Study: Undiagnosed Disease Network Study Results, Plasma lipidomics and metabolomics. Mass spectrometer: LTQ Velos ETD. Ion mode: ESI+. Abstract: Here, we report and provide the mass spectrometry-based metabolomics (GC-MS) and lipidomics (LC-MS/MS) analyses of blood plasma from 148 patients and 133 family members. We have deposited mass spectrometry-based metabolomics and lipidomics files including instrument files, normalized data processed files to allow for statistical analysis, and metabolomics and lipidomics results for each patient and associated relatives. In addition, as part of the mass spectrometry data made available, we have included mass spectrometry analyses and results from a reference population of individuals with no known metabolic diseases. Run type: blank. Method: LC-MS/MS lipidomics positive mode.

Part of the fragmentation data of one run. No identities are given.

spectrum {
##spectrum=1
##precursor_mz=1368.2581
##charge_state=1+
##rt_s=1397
M/Z|I(rel)
647.6744|0.386
752.6569|0.259
773.9191|0.506
815.1964|1.000
831.5659|0.319
842.9423|0.408
874.4174|0.141
905.8219|0.296
1028.9170|0.259
1048.7046|0.590
1101.1948|0.158
1175.2371|0.321
1197.1542|0.158
1207.0476|0.377
1207.9467|0.932
1238.7751|0.372
1265.1072|0.509
1278.9924|0.564
1284.6218|0.347
1297.3387|0.327
1308.8649|0.194
1311.5282|0.197
1316.1058|0.274
1317.0044|0.458
1334.0669|0.713
1353.1071|0.713
1355.3827|0.492
1360.0277|0.800
}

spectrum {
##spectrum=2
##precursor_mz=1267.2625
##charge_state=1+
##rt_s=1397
M/Z|I(rel)
789.5247|0.029
976.3979|0.032
1009.9892|0.036
1011.4385|0.046
1040.9086|0.069
1041.5217|0.059
1054.4387|0.047
1055.2222|0.051
1069.1334|0.031
1127.6791|0.045
1128.5546|0.069
1129.3079|0.246
1144.9377|0.062
1145.5410|0.069
1160.4901|0.060
1161.3280|0.167
1179.9500|0.052
1183.7395|0.043
1208.8993|0.043
1210.2476|0.033
1215.7924|0.053
1216.7197|0.207
1217.3212|1.000
1217.9801|0.045
1231.8796|0.033
1233.1627|0.466
1250.0737|0.031
1252.2550|0.036
}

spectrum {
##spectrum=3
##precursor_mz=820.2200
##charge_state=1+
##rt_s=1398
M/Z|I(rel)
147.0658|0.113
149.0452|0.443
221.0848|0.583
222.0851|0.160
223.0810|0.122
225.0435|0.231
239.0948|0.211
266.9996|0.133
281.0515|0.598
282.0516|0.184
283.0491|0.228
285.0099|0.284
299.0621|0.379
300.0624|0.109
301.0592|0.159
341.0174|0.240
342.0196|0.116
343.0169|0.149
355.0705|1.000
356.0710|0.432
357.0684|0.661
359.0285|0.197
360.0278|0.094
361.0260|0.133
402.9825|0.097
415.0369|0.176
416.0383|0.088
417.0346|0.196
}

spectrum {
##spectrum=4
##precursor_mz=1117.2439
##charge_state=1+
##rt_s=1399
M/Z|I(rel)
341.0656|0.032
343.0379|0.028
355.0700|0.040
356.0662|0.025
371.1763|0.044
429.1605|0.027
430.1033|0.022
907.2604|0.031
920.6089|0.045
921.3430|0.103
981.0927|0.080
993.2917|0.038
994.5824|0.115
995.3110|0.312
1009.6583|0.103
1011.0957|1.000
1030.0804|0.028
1068.0012|0.029
1069.1658|0.125
1082.6415|0.060
1083.3297|0.228
1085.0958|0.097
1100.2864|0.102
1101.2473|0.221
}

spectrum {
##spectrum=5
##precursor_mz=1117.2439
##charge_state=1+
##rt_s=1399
M/Z|I(rel)
355.0945|0.052
356.0320|0.042
371.3165|0.042
429.0782|0.039
445.0754|0.050
906.1122|0.057
919.3922|0.042
920.2592|0.088
980.2443|0.032
993.1274|0.062
994.1396|0.340
994.7424|0.026
1008.5690|0.062
1010.0220|1.000
1010.9217|0.037
1029.0493|0.026
1068.1311|0.156
1081.1454|0.020
1082.1501|0.251
1084.3004|0.076
1099.7430|0.131
1100.3789|0.178
}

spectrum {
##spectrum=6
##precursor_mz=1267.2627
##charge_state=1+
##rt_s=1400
M/Z|I(rel)
373.0397|0.049
447.3606|0.049
570.5414|0.048
955.2229|0.058
966.4436|0.097
979.8857|0.082
1010.1099|0.095
1023.8918|0.075
1040.1501|0.120
1054.3073|0.047
1070.4679|0.073
1090.3132|0.054
1105.1301|0.043
1128.3097|0.220
1141.2988|0.076
1142.1094|0.162
1144.3933|0.098
1160.2473|0.279
1178.2469|0.110
1179.2679|0.106
1181.9169|0.054
1203.8239|0.047
1216.3401|1.000
1224.7970|0.044
1231.3704|0.087
1232.3947|0.407
1234.3845|0.095
1249.7012|0.061
}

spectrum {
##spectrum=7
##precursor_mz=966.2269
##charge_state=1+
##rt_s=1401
M/Z|I(rel)
147.0659|0.194
149.0451|0.764
167.0558|0.099
207.0327|0.068
221.0848|0.638
225.0435|0.231
239.0952|0.219
266.9993|0.027
281.0516|0.188
285.0098|0.066
299.0623|0.136
326.9667|0.038
341.0186|0.091
344.9772|0.060
355.0709|0.088
359.0294|0.089
400.9853|0.193
415.0374|0.069
418.9967|0.060
460.9521|0.345
475.0050|0.105
534.9708|0.487
549.0204|0.028
594.9376|0.581
608.9909|0.079
668.9567|1.000
683.0095|0.040
}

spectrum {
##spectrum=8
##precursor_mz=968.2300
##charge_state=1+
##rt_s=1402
M/Z|I(rel)
147.0658|0.287
149.0451|1.000
150.0437|0.111
151.0417|0.100
167.0556|0.110
207.0329|0.088
221.0850|0.729
222.0854|0.196
223.0822|0.123
225.0439|0.292
239.0953|0.232
281.0518|0.175
299.0622|0.168
341.0216|0.103
400.9845|0.161
402.9848|0.082
460.9518|0.183
461.9532|0.155
462.9485|0.168
534.9717|0.193
535.9719|0.197
536.9692|0.325
594.9376|0.204
595.9385|0.214
596.9351|0.547
668.9570|0.300
669.9548|0.319
670.9553|0.995
}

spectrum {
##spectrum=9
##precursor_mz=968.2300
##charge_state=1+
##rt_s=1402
M/Z|I(rel)
847.2371|0.072
934.4204|0.143
935.3009|1.000
949.8622|0.042
951.2511|0.884
}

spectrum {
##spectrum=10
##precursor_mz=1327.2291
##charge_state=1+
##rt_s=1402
M/Z|I(rel)
873.8684|0.028
995.0147|0.027
1101.2524|0.053
1110.1266|0.031
1114.7000|0.083
1115.4406|0.028
1129.0416|0.035
1131.2922|0.022
1188.2781|0.027
1189.2903|0.257
1202.6892|0.041
1203.4330|0.138
1204.4183|0.083
1205.2312|0.144
1219.0021|0.026
1220.2915|0.056
1221.2703|0.154
1227.6753|0.027
1245.7092|0.028
1267.9691|0.043
1276.4875|0.347
1277.2942|1.000
1285.6797|0.045
1293.1527|0.849
1293.7882|0.022
1309.8093|0.062
1310.8835|0.044
}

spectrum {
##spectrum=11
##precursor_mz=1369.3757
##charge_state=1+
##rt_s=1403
M/Z|I(rel)
281.0667|0.052
355.0257|0.234
356.1072|0.150
357.0740|0.114
358.2005|0.062
371.1085|0.051
372.0782|0.057
429.1649|0.248
430.1711|0.150
431.1201|0.117
432.1676|0.059
445.2480|0.044
502.0989|0.044
503.1137|0.124
504.1859|0.090
506.2014|0.038
727.1507|0.037
1113.8042|0.081
1238.1206|0.035
1286.6102|0.038
1320.2091|0.049
1333.6874|0.092
1335.1749|0.445
1336.2668|1.000
1336.8679|0.043
1338.2885|0.198
1352.7189|0.040
1353.9448|0.055
}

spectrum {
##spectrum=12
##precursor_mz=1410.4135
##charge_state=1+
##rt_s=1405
M/Z|I(rel)
381.2480|0.188
485.3876|0.219
505.2780|0.204
519.2003|0.184
592.0835|0.717
654.4929|0.349
830.2035|0.191
877.2268|0.270
973.7074|0.226
982.1119|0.188
983.6895|0.379
999.9795|0.284
1004.9165|0.416
1063.8241|0.392
1124.9700|0.313
1140.5863|0.357
1206.3311|0.234
1219.5215|1.000
1234.1184|0.528
1247.9146|0.308
1249.1473|0.331
1322.0380|0.904
1347.6984|0.256
1350.1166|0.373
1366.2583|0.320
1375.3627|0.311
1392.2679|0.616
1393.4460|0.373
}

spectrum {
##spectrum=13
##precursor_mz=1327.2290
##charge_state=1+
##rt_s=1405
M/Z|I(rel)
1039.9785|0.024
1055.7313|0.032
1081.9773|0.023
1086.1652|0.021
1127.1398|0.060
1165.1492|0.025
1179.2555|0.023
1188.2444|0.167
1189.2627|0.024
1191.6261|0.024
1202.3230|0.049
1203.5015|0.089
1204.2162|0.097
1217.4680|0.021
1218.5120|0.023
1219.3447|0.111
1220.2621|0.151
1221.6667|0.030
1223.1270|0.029
1238.8553|0.074
1275.3552|0.076
1276.2847|1.000
1290.6855|0.043
1292.1179|0.761
1292.7987|0.068
1309.3860|0.029
1311.4969|0.053
}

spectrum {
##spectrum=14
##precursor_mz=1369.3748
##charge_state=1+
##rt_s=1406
M/Z|I(rel)
296.0917|0.064
343.0525|0.118
355.1478|0.322
429.1075|0.402
430.2505|0.120
445.2148|0.139
481.5431|0.075
503.0801|0.189
504.0984|0.117
505.0803|0.134
727.2484|0.078
851.8258|0.068
1026.1353|0.099
1090.7975|0.091
1198.2443|0.096
1238.9823|0.079
1263.1992|0.074
1266.3505|0.073
1280.2369|0.072
1303.5646|0.062
1319.2122|0.107
1332.8896|0.195
1333.8871|0.420
1334.6398|0.309
1335.4276|1.000
1337.3811|0.113
1352.4805|0.063
1354.4174|0.067
}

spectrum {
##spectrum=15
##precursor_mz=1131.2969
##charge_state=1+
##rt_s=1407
M/Z|I(rel)
267.0324|0.206
268.1029|0.055
269.1268|0.089
281.1104|0.163
282.1167|0.060
283.0854|0.055
285.0764|0.118
325.0034|0.107
341.0916|0.338
342.0896|0.113
343.1216|0.127
355.0798|1.000
356.1493|0.294
357.1153|0.247
371.1466|0.660
372.1189|0.281
373.2702|0.236
429.2513|0.457
430.2187|0.165
431.1583|0.206
445.1542|0.488
446.1283|0.335
447.1241|0.306
505.3198|0.061
519.2449|0.146
520.2400|0.062
521.1934|0.101
1116.2400|0.080
}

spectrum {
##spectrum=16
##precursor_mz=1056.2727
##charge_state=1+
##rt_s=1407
M/Z|I(rel)
267.0513|0.120
281.1413|0.146
325.0903|0.048
341.0624|0.110
342.0557|0.061
355.1349|0.190
356.1562|0.135
371.0758|0.262
372.1993|0.121
429.1627|0.175
430.1719|0.131
445.1696|0.210
446.1805|0.160
503.2077|0.088
504.1600|0.036
519.2977|0.065
933.2333|0.127
934.2886|1.000
948.5728|0.075
949.7898|0.396
950.4104|0.824
969.0800|0.078
997.2126|0.042
998.0405|0.035
1008.1412|0.063
1038.8392|0.074
1039.5652|0.124
1040.3447|0.123
}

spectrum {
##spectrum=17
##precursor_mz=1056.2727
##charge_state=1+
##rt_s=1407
M/Z|I(rel)
266.9070|0.094
269.1556|0.034
281.0661|0.115
285.0424|0.040
325.0682|0.074
341.0519|0.151
355.0787|0.380
359.0628|0.042
371.0781|0.312
429.1134|0.281
445.1498|0.342
503.1589|0.103
519.1993|0.094
845.2101|0.064
894.1908|0.041
919.1878|0.044
932.0337|0.060
933.2543|0.869
948.3545|0.138
949.2795|1.000
967.5880|0.063
968.2571|0.075
995.9999|0.051
996.8892|0.052
1007.3829|0.122
1023.2581|0.033
1038.1068|0.070
1039.2473|0.221
}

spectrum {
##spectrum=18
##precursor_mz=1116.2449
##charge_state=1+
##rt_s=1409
M/Z|I(rel)
610.2502|0.029
763.5754|0.025
818.0985|0.028
846.1389|0.025
891.0584|0.032
892.2510|0.056
906.1712|0.126
979.2441|0.114
980.1679|0.543
980.8520|0.027
993.6107|0.030
994.3246|0.291
1008.6945|0.110
1009.5009|0.104
1010.2218|0.680
1029.0995|0.058
1067.0713|0.069
1068.2083|1.000
1068.9808|0.022
1074.9436|0.027
1076.0411|0.025
1081.4308|0.102
1082.3362|0.412
1083.6428|0.132
1084.3011|0.354
1098.5428|0.021
1100.2653|0.221
1109.4099|0.021
}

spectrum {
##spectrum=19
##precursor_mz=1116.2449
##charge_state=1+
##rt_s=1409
M/Z|I(rel)
341.0695|0.026
355.2780|0.022
623.4189|0.023
697.3869|0.029
828.3625|0.022
891.1703|0.080
905.1229|0.104
921.2901|0.022
978.5193|0.075
979.2009|0.549
992.6703|0.056
993.3253|0.198
1007.3269|0.073
1009.1647|1.000
1027.9574|0.145
1067.2286|0.899
1072.1034|0.028
1081.2295|0.450
1082.4966|0.107
1083.2142|0.373
1098.0240|0.046
1099.1595|0.239
1100.1194|0.028
}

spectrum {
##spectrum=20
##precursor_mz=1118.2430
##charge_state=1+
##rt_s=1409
M/Z|I(rel)
355.1640|0.024
705.3923|0.021
894.1570|0.056
906.9695|0.074
908.1863|0.095
980.3446|0.051
981.3221|0.166
982.1595|0.590
994.3764|0.042
995.4582|0.062
996.2422|0.250
1010.2632|0.053
1011.1746|0.201
1012.1725|0.662
1012.8073|0.047
1014.1764|0.026
1058.8993|0.050
1059.9282|0.023
1068.6694|0.021
1070.1416|1.000
1070.8209|0.040
1076.0555|0.046
1083.0947|0.038
1084.2826|0.603
1085.2115|0.050
1086.2169|0.363
1101.3606|0.130
1102.2463|0.193
}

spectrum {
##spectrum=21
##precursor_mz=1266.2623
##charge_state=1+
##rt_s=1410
M/Z|I(rel)
447.1865|0.025
804.6640|0.024
966.6238|0.028
1012.7521|0.026
1040.0511|0.105
1048.8206|0.026
1054.3652|0.112
1079.7025|0.027
1128.1885|0.321
1141.2561|0.086
1142.3077|0.124
1143.1053|0.027
1144.1486|0.159
1145.8879|0.032
1158.7257|0.059
1160.0251|0.213
1166.4487|0.049
1177.1104|0.035
1179.9229|0.031
1182.3254|0.031
1207.7911|0.025
1216.0435|0.925
1216.7673|0.065
1218.3596|0.045
1224.2063|0.058
1228.4628|0.030
1232.1857|1.000
1234.1946|0.026
}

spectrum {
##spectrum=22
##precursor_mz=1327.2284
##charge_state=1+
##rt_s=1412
M/Z|I(rel)
685.0388|0.025
966.2809|0.025
1027.0778|0.032
1028.3751|0.032
1100.4891|0.040
1102.1910|0.081
1116.2723|0.071
1131.6711|0.044
1170.5286|0.024
1189.1831|0.051
1190.1989|0.436
1203.2412|0.029
1204.5348|0.183
1205.4674|0.344
1206.2455|0.592
1220.1898|0.140
1221.3556|0.294
1222.2811|1.000
1223.2688|0.045
1269.3010|0.033
1271.5448|0.033
1276.9966|0.158
1278.2999|0.804
1292.4774|0.028
1294.1709|0.996
1310.1436|0.108
1310.9514|0.066
1312.2203|0.029
}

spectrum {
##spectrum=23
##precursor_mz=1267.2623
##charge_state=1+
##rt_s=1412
M/Z|I(rel)
605.6098|0.020
647.5054|0.023
683.4520|0.021
844.7805|0.021
922.3657|0.023
997.7526|0.022
1042.2107|0.045
1112.0018|0.045
1129.4912|0.045
1130.1888|0.119
1132.4032|0.056
1137.8934|0.023
1138.8771|0.024
1144.4706|0.192
1161.3896|0.060
1162.2831|0.178
1165.0349|0.026
1181.0260|0.066
1187.3761|0.020
1216.9548|0.047
1218.3031|1.000
1219.5746|0.052
1233.3641|0.170
1234.2770|0.898
1234.9260|0.023
1251.1743|0.036
}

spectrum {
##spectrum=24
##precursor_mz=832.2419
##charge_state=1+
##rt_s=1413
M/Z|I(rel)
147.0659|0.081
149.0452|0.298
167.0557|0.033
207.0327|0.049
221.0849|0.451
225.0434|0.168
239.0954|0.134
266.9997|0.094
281.0515|0.450
285.0100|0.193
295.1036|0.021
299.0623|0.326
326.9663|0.058
341.0186|0.237
344.9774|0.076
355.0707|1.000
359.0290|0.186
400.9855|0.116
415.0374|0.236
418.9962|0.033
429.0896|0.063
489.0564|0.022
}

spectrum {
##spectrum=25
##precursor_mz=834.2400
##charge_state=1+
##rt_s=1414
M/Z|I(rel)
147.0659|0.144
149.0452|0.471
221.0849|0.682
222.0852|0.171
223.0811|0.147
225.0436|0.242
239.0954|0.219
266.9999|0.105
281.0517|0.544
282.0520|0.209
283.0488|0.230
285.0101|0.279
299.0623|0.401
300.0632|0.160
301.0597|0.156
341.0186|0.243
342.0188|0.117
343.0167|0.159
355.0709|1.000
356.0716|0.507
357.0687|0.670
359.0293|0.192
360.0303|0.097
361.0272|0.122
400.9855|0.097
415.0374|0.178
416.0377|0.120
417.0363|0.202
}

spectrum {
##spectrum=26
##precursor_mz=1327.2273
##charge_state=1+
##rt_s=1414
M/Z|I(rel)
509.5682|0.029
640.7984|0.032
757.7544|0.030
867.8475|0.038
934.9279|0.040
1101.2053|0.113
1115.3000|0.069
1122.1001|0.031
1130.2336|0.059
1141.1775|0.039
1154.4364|0.030
1188.4314|0.193
1189.2627|0.216
1203.3905|0.172
1204.4917|0.238
1205.2267|0.469
1219.0881|0.052
1220.2582|0.237
1221.3123|1.000
1240.1431|0.058
1269.4528|0.030
1276.2219|0.146
1277.2118|0.937
1284.6917|0.035
1291.4404|0.128
1292.5377|0.171
1293.3434|0.902
1310.9388|0.032
}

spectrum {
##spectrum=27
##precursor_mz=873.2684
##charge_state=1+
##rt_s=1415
M/Z|I(rel)
309.2822|0.132
423.4715|0.116
447.2822|0.134
453.4213|0.155
465.2444|0.126
499.2807|0.190
547.4777|0.153
553.4138|0.152
567.4693|0.162
576.4805|0.120
599.4408|0.114
601.5123|0.145
617.0004|0.119
697.2776|0.119
741.9421|0.119
743.5244|0.305
793.5302|0.125
797.5610|0.248
799.1442|0.152
810.3885|0.109
812.8321|0.234
813.8206|0.526
815.2815|0.125
838.7372|0.130
854.6801|0.626
855.7283|1.000
856.7346|0.387
858.8652|0.164
}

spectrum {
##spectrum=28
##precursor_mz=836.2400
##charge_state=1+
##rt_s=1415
M/Z|I(rel)
149.0452|0.607
151.0418|0.158
221.0847|0.577
222.0847|0.259
223.0809|0.364
225.0436|0.243
239.0952|0.206
241.0930|0.121
281.0512|0.370
282.0520|0.281
283.0484|0.406
285.0102|0.248
286.0100|0.129
287.0078|0.186
299.0618|0.291
300.0630|0.252
301.0591|0.314
341.0182|0.143
342.0198|0.123
343.0159|0.262
355.0706|0.666
356.0718|0.573
357.0685|1.000
358.0681|0.400
359.0648|0.288
361.0258|0.193
402.9829|0.136
417.0344|0.238
}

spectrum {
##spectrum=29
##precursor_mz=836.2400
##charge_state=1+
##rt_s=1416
M/Z|I(rel)
221.1142|0.044
267.0680|0.048
268.0764|0.040
269.0612|0.078
281.0891|0.149
282.0488|0.115
283.0889|0.176
284.0745|0.060
285.1227|0.037
301.1693|0.044
343.1291|0.049
355.1406|0.538
356.1120|0.521
357.1101|1.000
358.1053|0.361
359.1079|0.275
430.1887|0.042
431.2366|0.117
432.1284|0.073
433.1996|0.088
504.2763|0.057
505.1881|0.146
506.1494|0.090
507.1677|0.150
579.1041|0.041
580.1481|0.046
581.2225|0.051
819.2447|0.166
}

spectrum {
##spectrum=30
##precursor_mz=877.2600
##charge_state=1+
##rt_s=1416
M/Z|I(rel)
445.2566|0.231
535.6465|0.291
545.6591|0.216
549.4177|0.221
577.7797|0.724
579.5226|0.461
596.0043|0.285
603.5317|0.251
677.5541|0.266
691.5582|0.300
719.6323|0.266
776.1307|0.452
779.6475|0.412
783.9711|0.226
788.8834|1.000
789.8673|0.634
790.6342|0.232
793.1436|0.230
814.0609|0.556
816.7523|0.266
817.7903|0.408
818.7871|0.257
831.6328|0.468
833.2480|0.263
841.6492|0.375
858.9155|0.215
859.9303|0.569
861.0542|0.265
}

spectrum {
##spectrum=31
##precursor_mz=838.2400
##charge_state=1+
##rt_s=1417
M/Z|I(rel)
268.9949|0.033
269.9798|0.020
281.0338|0.040
282.0703|0.034
283.0363|0.101
284.0294|0.047
285.0175|0.049
355.1002|0.118
356.1061|0.168
357.0727|0.443
358.0634|0.301
359.0638|0.310
360.0518|0.100
361.0691|0.048
431.0750|0.043
432.0627|0.037
433.0614|0.046
434.0724|0.020
505.1021|0.040
506.1357|0.051
507.1030|0.085
508.0873|0.047
509.1052|0.032
581.1151|0.031
583.1544|0.019
820.4952|0.033
821.2455|0.075
838.2479|1.000
}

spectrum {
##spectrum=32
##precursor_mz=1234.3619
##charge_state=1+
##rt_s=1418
M/Z|I(rel)
281.0757|0.092
341.0051|0.085
342.1741|0.129
355.0921|0.162
356.1375|0.111
369.9452|0.055
429.3102|0.170
430.1693|0.219
445.1248|0.095
446.3639|0.052
503.2506|0.271
504.2205|0.078
520.2234|0.076
577.2255|0.120
798.5876|0.058
845.7122|0.076
925.8397|0.063
938.1251|0.048
952.1816|0.074
994.3181|0.091
1041.1658|0.045
1043.2781|0.049
1147.1731|0.044
1170.5148|0.089
1185.3541|0.284
1186.3373|1.000
1197.2190|0.059
1217.1550|0.088
}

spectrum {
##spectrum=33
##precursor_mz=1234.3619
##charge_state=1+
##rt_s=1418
M/Z|I(rel)
281.0326|0.051
355.1132|0.355
429.1503|0.469
503.2700|0.298
575.6589|0.055
577.1893|0.104
651.2307|0.092
673.6576|0.089
799.0449|0.052
874.7588|0.072
908.7202|0.060
977.3506|0.082
1009.1418|0.055
1130.3926|0.060
1144.0928|0.157
1146.0452|0.163
1147.1237|0.054
1169.2666|0.084
1173.7961|0.136
1183.4303|0.256
1184.7838|0.802
1185.4672|1.000
1186.3979|0.051
1198.9208|0.069
1199.6128|0.207
1216.5146|0.185
1217.2323|0.054
1217.9694|0.113
}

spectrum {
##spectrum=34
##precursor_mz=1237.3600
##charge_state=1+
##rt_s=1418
M/Z|I(rel)
355.0627|0.135
356.2088|0.080
428.3774|0.066
429.1860|0.126
430.8347|0.217
503.3719|0.056
505.2072|0.081
506.1361|0.107
577.3936|0.066
652.3511|0.077
725.0543|0.121
876.5538|0.058
921.5166|0.078
950.1370|0.064
993.7146|0.075
1043.1599|0.123
1075.5480|0.059
1127.9906|0.296
1134.9623|0.075
1172.1696|0.309
1174.4943|0.062
1186.1110|0.094
1187.0924|0.268
1188.3132|1.000
1200.8994|0.056
1202.2629|0.372
1219.1090|0.146
1220.4666|0.086
}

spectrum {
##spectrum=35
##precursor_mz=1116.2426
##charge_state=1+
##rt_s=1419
M/Z|I(rel)
445.2245|0.091
654.4476|0.083
717.3115|0.130
771.0858|0.191
818.1949|0.119
872.0933|0.094
893.7745|0.074
906.1673|0.133
954.8841|0.132
970.4982|0.104
994.2189|0.367
1008.5150|0.159
1009.7022|0.513
1010.3422|1.000
1011.2419|0.114
1027.3218|0.101
1029.1635|0.302
1032.2521|0.088
1057.7411|0.149
1068.2268|0.184
1075.8871|0.118
1081.9696|0.342
1092.3226|0.097
1098.5029|0.114
1099.4736|0.361
1100.2511|0.459
1101.6322|0.173
1103.1455|0.077
}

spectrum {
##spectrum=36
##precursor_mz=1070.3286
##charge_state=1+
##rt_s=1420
M/Z|I(rel)
250.9618|0.059
266.9348|0.221
269.0954|0.059
281.0256|0.268
282.0970|0.090
285.0491|0.118
325.0657|0.228
326.0208|0.070
340.9905|0.510
342.0388|0.252
355.0710|0.782
356.0777|0.315
359.0160|0.136
371.0776|1.000
372.1575|0.576
415.0647|0.092
429.1320|0.440
430.1626|0.372
445.1130|0.783
446.1567|0.654
502.9858|0.180
504.1427|0.197
519.2148|0.131
520.2188|0.296
594.4153|0.070
742.3437|0.085
983.3399|0.126
1055.1141|0.067
}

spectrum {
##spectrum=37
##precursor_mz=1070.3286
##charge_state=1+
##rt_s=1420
M/Z|I(rel)
222.9913|0.021
250.9949|0.054
266.9696|0.131
268.9821|0.075
281.0284|0.198
285.0806|0.116
297.1832|0.035
298.9744|0.043
325.1068|0.127
341.0383|0.425
355.0781|0.750
359.0499|0.066
371.1027|0.882
415.1985|0.078
429.0523|0.575
445.1254|1.000
503.0894|0.185
519.1421|0.327
577.2580|0.022
593.2742|0.070
667.2505|0.023
741.2977|0.020
963.2441|0.020
982.2051|0.098
1052.0977|0.026
1054.1218|0.056
}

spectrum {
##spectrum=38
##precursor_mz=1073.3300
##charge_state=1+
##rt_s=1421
M/Z|I(rel)
267.0122|0.223
280.9995|0.296
282.0176|0.229
325.1333|0.173
341.0097|0.317
342.0077|0.311
343.0695|0.246
355.0397|0.691
356.0362|0.424
357.0650|0.495
358.1103|0.188
371.0283|0.936
372.0806|0.615
373.1311|0.595
374.1895|0.296
429.0415|0.387
430.0965|0.506
431.0869|0.354
432.1285|0.248
445.0872|1.000
446.2412|0.894
447.1208|0.776
448.1942|0.388
505.1562|0.169
519.1378|0.271
520.2379|0.245
521.2037|0.311
522.2586|0.205
}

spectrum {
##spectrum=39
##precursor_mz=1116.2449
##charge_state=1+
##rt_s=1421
M/Z|I(rel)
371.1889|0.049
415.1941|0.053
445.1385|0.047
743.3251|0.045
820.0637|0.052
879.0704|0.045
894.2567|0.069
909.7178|0.053
919.4164|0.063
940.0550|0.099
952.3525|0.056
953.1476|0.120
954.1537|0.140
979.2088|0.093
993.2064|0.057
1009.2474|0.213
1026.4502|0.065
1027.2021|0.114
1028.1888|1.000
1031.1501|0.090
1037.3239|0.056
1039.7891|0.055
1066.8070|0.046
1077.3518|0.045
1080.6947|0.096
1081.4376|0.103
1098.4899|0.172
1099.4811|0.197
}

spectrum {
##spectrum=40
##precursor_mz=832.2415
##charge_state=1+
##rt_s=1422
M/Z|I(rel)
147.0659|0.075
149.0451|0.291
167.0557|0.037
207.0323|0.056
221.0849|0.460
225.0435|0.147
239.0954|0.159
266.9993|0.099
281.0515|0.437
285.0099|0.196
295.1029|0.021
299.0622|0.330
326.9663|0.049
341.0186|0.231
344.9774|0.067
355.0707|1.000
359.0291|0.176
400.9858|0.115
415.0374|0.225
418.9954|0.039
429.0894|0.069
489.0561|0.020
}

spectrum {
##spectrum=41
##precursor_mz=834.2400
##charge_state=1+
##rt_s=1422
M/Z|I(rel)
147.0657|0.152
149.0451|0.580
151.0426|0.095
221.0847|0.655
222.0849|0.177
223.0811|0.104
225.0431|0.292
239.0952|0.192
281.0513|0.672
282.0506|0.157
283.0479|0.255
285.0092|0.223
287.0083|0.104
299.0618|0.409
301.0602|0.164
341.0185|0.207
342.0174|0.112
343.0173|0.099
355.0701|1.000
356.0715|0.510
357.0680|0.787
359.0293|0.173
360.0300|0.106
361.0284|0.104
402.9835|0.106
415.0366|0.213
416.0381|0.121
417.0356|0.196
}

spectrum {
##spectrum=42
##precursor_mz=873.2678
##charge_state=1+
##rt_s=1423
M/Z|I(rel)
283.2066|0.227
285.0657|0.252
309.3810|0.398
312.2267|0.450
393.2565|0.229
467.4698|0.249
485.3375|0.576
554.5491|0.241
560.0103|0.257
575.6526|0.817
599.3883|0.459
600.7122|0.312
627.4036|0.240
641.5991|0.285
669.1542|0.277
683.6161|0.325
717.1721|0.528
743.4114|0.382
759.9100|0.452
769.5370|0.408
785.1136|0.356
814.0728|0.268
837.4254|1.000
838.3779|0.221
846.9583|0.231
854.8147|0.698
855.7628|0.821
856.6238|0.653
}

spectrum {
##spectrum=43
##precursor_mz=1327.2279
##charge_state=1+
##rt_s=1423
M/Z|I(rel)
554.4641|0.269
672.0010|0.308
701.0322|0.308
800.5701|0.326
803.7079|0.613
816.2533|0.260
897.6630|0.540
1027.1632|0.391
1115.0370|0.816
1130.2587|0.256
1203.2924|0.375
1205.0709|0.531
1212.0586|0.502
1221.2512|0.307
1231.1302|0.258
1239.9058|0.408
1242.8573|0.255
1243.7936|0.372
1263.1843|0.271
1274.9778|0.697
1277.3726|0.749
1279.4355|0.893
1287.3558|0.257
1292.6869|0.604
1293.3130|1.000
1301.6461|0.383
1309.4402|0.300
1310.3849|0.939
}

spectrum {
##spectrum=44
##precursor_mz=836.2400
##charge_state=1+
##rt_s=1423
M/Z|I(rel)
147.0653|0.135
149.0452|0.487
150.0434|0.109
151.0411|0.158
221.0852|0.517
222.0850|0.169
223.0806|0.225
225.0432|0.238
239.0944|0.163
268.9963|0.111
281.0512|0.343
282.0511|0.356
283.0490|0.340
285.0094|0.203
287.0083|0.114
299.0620|0.253
300.0635|0.181
301.0596|0.306
343.0160|0.196
355.0710|0.605
356.0714|0.557
357.0685|1.000
358.0680|0.350
359.0301|0.125
359.0645|0.182
361.0272|0.136
416.0345|0.108
417.0348|0.189
}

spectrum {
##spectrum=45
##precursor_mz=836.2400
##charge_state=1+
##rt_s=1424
M/Z|I(rel)
267.1008|0.047
268.0235|0.036
269.0768|0.084
281.0107|0.154
282.1114|0.092
283.0894|0.157
284.0461|0.052
285.1598|0.043
343.1025|0.038
355.1137|0.489
356.1076|0.547
357.0785|1.000
358.1415|0.365
359.0781|0.273
430.1058|0.066
431.0742|0.146
432.1985|0.046
433.1174|0.045
503.0623|0.046
504.3190|0.052
505.2368|0.184
506.0452|0.094
507.1197|0.106
579.1680|0.052
580.3109|0.044
581.3535|0.052
817.9659|0.039
819.1846|0.207
}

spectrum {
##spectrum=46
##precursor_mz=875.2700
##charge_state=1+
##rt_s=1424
M/Z|I(rel)
384.9053|0.243
397.3703|0.158
415.1251|0.148
464.8615|0.174
556.2191|0.174
575.5640|0.465
577.4321|0.356
601.6573|0.591
617.2880|0.221
646.5935|0.165
711.9295|0.150
729.8081|0.224
745.6535|0.548
753.7759|0.302
755.5574|0.221
759.7680|0.202
770.8583|0.149
777.8546|0.157
801.7514|0.253
815.1078|0.192
815.9243|0.223
816.9651|0.333
817.7902|0.150
839.1972|0.366
840.0052|0.355
840.7525|0.195
856.8390|0.685
857.8762|1.000
}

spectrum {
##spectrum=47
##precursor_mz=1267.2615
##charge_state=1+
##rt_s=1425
M/Z|I(rel)
343.1651|0.050
355.1450|0.053
469.5165|0.092
929.9352|0.094
939.0417|0.047
970.7117|0.056
985.1997|0.059
1010.8134|0.074
1040.3024|0.048
1047.0371|0.069
1052.3196|0.047
1055.0286|0.109
1067.9733|0.058
1106.0746|0.048
1116.9615|0.056
1129.1986|0.161
1137.8114|0.062
1161.2284|0.238
1180.0923|0.094
1215.2330|0.053
1216.6609|0.316
1217.3282|1.000
1232.7501|0.687
1233.4156|0.847
1248.9634|0.051
1250.2399|0.123
1251.1398|0.187
1252.3425|0.056
}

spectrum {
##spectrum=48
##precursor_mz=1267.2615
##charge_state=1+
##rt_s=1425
M/Z|I(rel)
371.1612|0.076
491.0672|0.092
564.2512|0.067
651.5713|0.069
855.1588|0.064
925.0785|0.118
1024.7687|0.059
1054.3817|0.068
1070.2568|0.077
1128.3694|0.118
1142.3428|0.092
1144.3358|0.115
1160.4019|0.126
1178.1338|0.095
1179.0344|0.427
1179.8898|0.151
1182.7898|0.070
1203.6217|0.101
1207.3773|0.196
1208.5150|0.066
1215.7847|0.306
1216.4294|0.853
1217.0991|0.060
1223.1573|0.118
1231.1545|0.330
1232.3268|1.000
1248.7546|0.193
1250.2607|0.076
}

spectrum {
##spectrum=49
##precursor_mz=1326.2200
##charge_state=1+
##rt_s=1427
M/Z|I(rel)
673.6190|0.037
977.7571|0.031
983.8897|0.032
992.4655|0.034
995.1836|0.055
1053.0042|0.043
1069.5450|0.027
1098.2401|0.043
1103.6182|0.028
1113.1366|0.036
1159.7094|0.033
1162.8456|0.039
1187.1232|0.044
1189.0225|0.071
1203.3121|0.050
1219.0861|0.140
1238.0021|0.172
1266.1438|0.066
1275.6085|0.174
1277.1080|1.000
1277.8514|0.052
1278.5477|0.040
1291.1719|0.132
1293.1259|0.148
1306.1632|0.035
1308.0066|0.040
1309.0891|0.215
1311.6262|0.040
}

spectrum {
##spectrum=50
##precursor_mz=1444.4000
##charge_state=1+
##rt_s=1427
M/Z|I(rel)
341.0856|0.125
355.1041|0.280
356.1417|0.148
357.0527|0.045
372.3821|0.028
429.1297|0.336
430.1353|0.164
431.0989|0.093
446.1126|0.042
447.2153|0.041
503.1489|0.128
504.1852|0.041
505.0916|0.047
578.1490|0.041
1147.8999|0.028
1171.3743|0.038
1321.2458|0.028
1324.6561|0.056
1336.7977|0.036
1354.2660|0.032
1356.0872|0.106
1384.0922|0.047
1393.4076|0.036
1406.7639|0.064
1407.8158|0.191
1409.0996|1.000
1409.8131|0.045
1426.1415|0.036
}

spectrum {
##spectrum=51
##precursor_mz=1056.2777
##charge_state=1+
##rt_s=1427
M/Z|I(rel)
109.9368|0.270
120.9944|0.364
149.0443|1.000
221.0855|0.533
291.2170|0.313
300.1422|0.288
305.1575|0.352
336.8927|0.323
348.3513|0.348
434.8907|0.455
508.3917|0.381
654.9025|0.434
656.4575|0.380
669.9196|0.319
671.1155|0.369
791.8708|0.366
796.3333|0.333
811.2835|0.298
880.3907|0.445
968.7863|0.976
}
